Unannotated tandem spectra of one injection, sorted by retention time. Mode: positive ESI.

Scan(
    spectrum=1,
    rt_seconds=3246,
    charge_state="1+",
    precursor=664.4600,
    peakList=[(608.4043, 100), (552.3652, 14), (607.4731, 13), (609.1647, 4), (551.3710, 4), (647.5462, 2), (629.5371, 2)]
)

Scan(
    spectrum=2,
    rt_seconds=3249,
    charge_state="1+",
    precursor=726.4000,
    peakList=[(352.3504, 100), (364.2401, 68), (709.4196, 60), (708.7289, 36), (351.3345, 36), (363.2657, 26), (334.3343, 26), (365.2346, 23), (339.9794, 18), (585.5597, 16), (366.2611, 14), (667.5588, 10), (390.2860, 9), (666.5566, 9), (333.3310, 8), (683.5344, 8), (341.0154, 7), (362.2524, 7), (682.5985, 4), (670.6129, 4), (707.5830, 3), (628.6352, 3), (361.3255, 3)]
)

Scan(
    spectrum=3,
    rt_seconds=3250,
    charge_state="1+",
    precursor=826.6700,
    peakList=[(184.0209, 100), (627.5685, 86), (685.6490, 17), (808.6656, 9), (185.0104, 9), (767.5558, 8), (641.5361, 4), (725.5988, 3), (783.4759, 3), (341.3321, 2)]
)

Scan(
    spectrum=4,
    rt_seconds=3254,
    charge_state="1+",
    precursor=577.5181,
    peakList=[(577.5231, 100), (265.1890, 50), (239.1774, 25), (321.2567, 13), (247.1899, 12), (503.5227, 8), (237.2020, 7), (341.3379, 7), (313.2232, 6), (135.0219, 5), (559.5216, 4), (151.1234, 4), (165.1005, 4), (137.0688, 3), (149.0555, 3), (123.1002, 3), (521.4727, 3), (221.1580, 3), (568.9546, 3), (267.2707, 3), (163.0934, 2), (121.0396, 2), (219.2074, 2), (303.2304, 2), (560.4367, 2), (266.1841, 2), (293.2913, 1), (323.2152, 1)]
)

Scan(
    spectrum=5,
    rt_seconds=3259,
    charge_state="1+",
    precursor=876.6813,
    peakList=[(183.9926, 100), (735.6690, 19), (577.5443, 16), (691.7200, 9), (603.5812, 6), (859.6365, 4), (592.4948, 3), (745.6182, 3), (858.6772, 3), (734.6912, 2)]
)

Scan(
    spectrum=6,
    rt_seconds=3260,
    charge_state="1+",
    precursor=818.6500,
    peakList=[(184.0074, 100), (185.0204, 18), (633.6035, 17), (759.5777, 10), (434.3395, 5), (186.0202, 5), (677.5801, 4), (800.7002, 3)]
)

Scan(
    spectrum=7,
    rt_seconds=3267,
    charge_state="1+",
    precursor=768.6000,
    peakList=[(627.5703, 100), (184.0297, 23), (709.5656, 12), (725.5581, 3)]
)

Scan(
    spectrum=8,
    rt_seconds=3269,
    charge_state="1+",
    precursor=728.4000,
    peakList=[(390.2584, 100), (352.3358, 90), (711.4098, 70), (392.2836, 57), (710.7259, 45), (351.3181, 31), (334.3190, 24), (339.2796, 24), (353.3389, 20), (354.3320, 19), (669.5156, 18), (341.9695, 17), (337.2423, 15), (364.2461, 11), (668.5025, 10), (365.2648, 8), (333.3140, 7), (336.3322, 6), (709.7034, 5), (335.3405, 5), (342.9592, 5), (340.9835, 5), (587.6361, 4), (685.6201, 4), (340.0312, 3), (391.4578, 3)]
)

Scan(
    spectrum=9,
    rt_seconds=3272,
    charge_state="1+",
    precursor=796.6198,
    peakList=[(183.9998, 100), (737.5802, 86), (655.5746, 72), (753.5767, 11), (736.6445, 7), (184.9042, 5), (796.6096, 4), (613.5621, 4), (523.4748, 3), (779.5343, 3), (656.3763, 3), (738.5517, 2)]
)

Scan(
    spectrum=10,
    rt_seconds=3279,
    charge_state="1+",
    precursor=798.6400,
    peakList=[(184.0076, 100), (657.5805, 54), (739.5585, 44), (738.6191, 26), (755.5856, 15), (613.5679, 8), (184.9835, 6), (780.5045, 5), (459.1997, 5), (460.2181, 4), (664.4681, 3), (763.4485, 3), (599.5526, 3), (656.5976, 3), (781.4812, 3), (615.6343, 2), (740.5075, 2), (185.9987, 2), (756.5075, 2)]
)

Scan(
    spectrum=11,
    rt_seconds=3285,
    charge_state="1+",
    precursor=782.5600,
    peakList=[(723.5129, 100), (641.6242, 74), (392.2898, 57), (184.0205, 49), (420.3219, 30), (391.3058, 21), (602.6105, 19), (599.5344, 19), (764.6379, 15), (421.3273, 9), (393.3095, 8), (620.6422, 8), (390.2903, 8), (363.2764, 7), (627.5742, 6), (422.3069, 5), (722.7621, 4), (724.2645, 4), (364.2445, 3), (446.3325, 3), (394.3572, 3), (604.6428, 2)]
)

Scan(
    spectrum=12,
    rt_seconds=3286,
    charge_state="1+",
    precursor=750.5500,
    peakList=[(364.2602, 100), (184.0349, 82), (390.2776, 71), (387.2963, 44), (392.3135, 33), (732.5621, 32), (185.0425, 25), (626.6448, 23), (609.5481, 16), (361.2690, 15), (186.0337, 10), (359.2579, 9), (707.5807, 7), (365.2087, 5), (371.0425, 4), (266.3055, 3), (386.3015, 2)]
)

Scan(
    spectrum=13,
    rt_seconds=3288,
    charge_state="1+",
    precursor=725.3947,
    peakList=[(351.3077, 100), (708.2841, 60), (333.2928, 25), (339.9622, 18), (364.2519, 3), (365.2372, 2)]
)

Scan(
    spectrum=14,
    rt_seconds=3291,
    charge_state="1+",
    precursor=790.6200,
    peakList=[(184.0245, 100), (605.5782, 39), (184.9929, 15), (649.5656, 8), (186.0345, 4), (731.5497, 3), (747.5701, 3)]
)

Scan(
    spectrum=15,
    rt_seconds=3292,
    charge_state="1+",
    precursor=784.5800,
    peakList=[(184.0234, 100), (725.5279, 41), (643.6389, 38), (724.5206, 26), (766.6278, 25), (393.2859, 14), (392.2962, 11), (421.2928, 9), (604.6537, 7), (422.3090, 5), (394.2630, 5), (601.5653, 5), (420.3130, 5), (600.5215, 4), (603.5912, 4), (599.5101, 4), (184.9993, 4), (622.7064, 4), (391.2971, 4), (364.2776, 3), (621.5952, 3), (723.6708, 2), (642.6443, 2)]
)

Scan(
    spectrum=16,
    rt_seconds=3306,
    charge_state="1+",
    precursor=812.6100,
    peakList=[(627.5820, 100), (184.0221, 46), (650.6968, 26), (753.5867, 23), (752.6052, 14), (756.5474, 11), (671.6652, 5), (725.5823, 5), (605.6101, 4), (207.9433, 4), (185.0118, 3), (794.7242, 3), (629.5875, 3), (714.5818, 3), (755.6376, 3), (628.6346, 2)]
)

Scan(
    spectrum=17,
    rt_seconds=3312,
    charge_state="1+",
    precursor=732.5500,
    peakList=[(183.9846, 100), (591.5950, 30), (393.2659, 10), (394.2718, 7), (392.2758, 6), (714.5086, 5), (340.2656, 3)]
)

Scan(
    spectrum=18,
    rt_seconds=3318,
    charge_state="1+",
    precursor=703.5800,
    peakList=[(184.0308, 100), (364.2427, 35), (365.2746, 33), (685.5879, 22), (340.2932, 10), (339.3268, 9)]
)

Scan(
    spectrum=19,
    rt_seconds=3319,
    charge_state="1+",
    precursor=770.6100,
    peakList=[(629.5833, 100), (184.0349, 91), (711.5736, 50), (392.2758, 26), (378.2671, 14), (752.6181, 9), (379.3181, 9), (727.4977, 8), (393.2827, 7), (628.5724, 6), (627.5344, 5), (432.3134, 4), (390.2973, 4), (185.0161, 3), (504.2679, 3), (630.2707, 3), (753.6108, 3), (770.6154, 3), (364.2407, 3), (710.5969, 3)]
)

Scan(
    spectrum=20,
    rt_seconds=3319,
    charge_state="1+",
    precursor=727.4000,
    peakList=[(364.2639, 100), (668.5929, 83), (351.3181, 77), (365.3031, 63), (709.6683, 61), (710.4135, 59), (353.3258, 43), (586.6499, 30), (352.4207, 28), (671.5568, 21), (363.3976, 16), (366.3245, 13), (390.4122, 11), (667.7639, 11), (342.0182, 10), (340.0758, 10), (708.8688, 9), (367.2911, 8), (334.3787, 7), (684.6356, 7), (341.0476, 7), (391.3832, 7), (629.6203, 6), (335.4114, 5), (580.6191, 5), (670.6071, 4), (615.4893, 4), (496.4410, 3)]
)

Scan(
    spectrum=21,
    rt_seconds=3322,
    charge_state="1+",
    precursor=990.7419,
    peakList=[(972.7187, 100), (648.7263, 52), (973.6619, 52), (854.7821, 29), (691.7405, 26), (810.9244, 23), (954.9061, 18), (932.6663, 17), (666.7037, 17), (947.4485, 17), (630.6567, 16), (838.6223, 15), (689.7563, 14), (861.4343, 13), (955.7078, 11), (828.6993, 11), (661.8322, 11), (719.7299, 10), (344.9938, 10), (735.7728, 9), (908.5453, 9), (717.6842, 9), (772.5909, 9), (900.6198, 9), (733.7288, 9), (835.2701, 8), (258.1577, 8), (792.6353, 8)]
)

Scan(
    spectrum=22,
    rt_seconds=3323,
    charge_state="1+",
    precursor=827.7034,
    peakList=[(184.0184, 100), (686.6473, 36), (628.6025, 22), (809.7303, 18), (184.9166, 5), (685.6288, 5), (684.6480, 3), (627.5931, 3), (687.3541, 2)]
)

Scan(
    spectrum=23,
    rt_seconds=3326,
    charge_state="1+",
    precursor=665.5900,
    peakList=[(609.3884, 100), (648.5663, 38), (608.4272, 20), (630.5670, 14), (553.3361, 12), (552.3337, 5), (342.2717, 5), (341.2820, 5), (647.6006, 5), (363.2452, 4), (364.2394, 4)]
)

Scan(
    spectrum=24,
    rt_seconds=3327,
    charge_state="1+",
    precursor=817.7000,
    peakList=[(184.0331, 100), (185.0169, 21), (799.7288, 11), (186.0384, 5), (632.5880, 4), (798.7746, 2)]
)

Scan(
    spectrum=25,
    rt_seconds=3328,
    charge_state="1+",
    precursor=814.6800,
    peakList=[(184.0282, 100), (796.7344, 32), (629.5786, 32), (652.6860, 11), (185.0738, 9), (755.5167, 3), (651.7525, 3), (673.6703, 3)]
)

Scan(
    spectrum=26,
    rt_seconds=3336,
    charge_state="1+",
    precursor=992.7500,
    peakList=[(974.7991, 100), (975.8085, 100), (856.6487, 88), (649.5214, 22), (957.9983, 17), (663.6677, 16), (668.8021, 15), (887.8110, 15), (635.6523, 14), (747.1202, 14), (857.5377, 14), (907.6418, 13), (876.0641, 12), (678.6552, 11), (733.4112, 11), (911.0798, 11), (976.7503, 10), (931.6838, 10), (620.7421, 9), (650.5058, 9), (293.3304, 9), (693.5488, 9), (507.3713, 8), (631.7693, 8), (646.6099, 8), (672.5511, 8), (667.7668, 8), (333.1660, 8)]
)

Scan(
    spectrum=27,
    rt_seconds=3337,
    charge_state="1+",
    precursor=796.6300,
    peakList=[(616.6442, 100), (634.6705, 44), (184.0386, 20), (655.6329, 12), (737.5786, 12), (618.6671, 11), (604.6523, 5), (617.3436, 4), (264.2524, 4)]
)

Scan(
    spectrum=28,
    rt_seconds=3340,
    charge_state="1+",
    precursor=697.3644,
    peakList=[(323.2795, 100), (679.7794, 97), (641.5075, 55), (680.4431, 50), (573.4784, 23), (340.0060, 22), (679.0258, 14), (599.5300, 12), (311.2687, 10), (623.5837, 8), (551.5866, 5), (585.5618, 3), (665.0394, 3), (577.5489, 3), (687.9127, 2), (425.2387, 2), (661.6282, 2), (654.4348, 2), (638.5289, 2), (529.6210, 2), (681.2580, 2)]
)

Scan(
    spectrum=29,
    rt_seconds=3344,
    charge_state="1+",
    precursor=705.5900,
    peakList=[(184.0111, 100), (687.5848, 12), (579.3638, 11), (184.9422, 7), (393.2825, 4), (392.2497, 4), (564.5519, 3)]
)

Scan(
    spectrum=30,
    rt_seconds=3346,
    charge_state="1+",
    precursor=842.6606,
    peakList=[(184.0030, 100), (657.6064, 23), (783.6006, 14), (505.1860, 6), (824.7590, 5), (184.9975, 5), (825.5887, 5), (784.5840, 4), (680.6848, 4), (782.6797, 4), (823.8069, 4), (459.2982, 3), (799.6361, 2), (656.7284, 2)]
)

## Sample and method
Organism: Homo sapiens
MS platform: LTQ Orbitrap Velos
Preparation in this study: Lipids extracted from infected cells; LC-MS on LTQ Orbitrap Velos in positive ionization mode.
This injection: treatment: icSARS-CoV infection; strain: 2B4; dose: MOI 5; material: cells; method: lipidomics, positive ionization, LTQ Orbitrap Velos; time: 12 h post-infection
Study: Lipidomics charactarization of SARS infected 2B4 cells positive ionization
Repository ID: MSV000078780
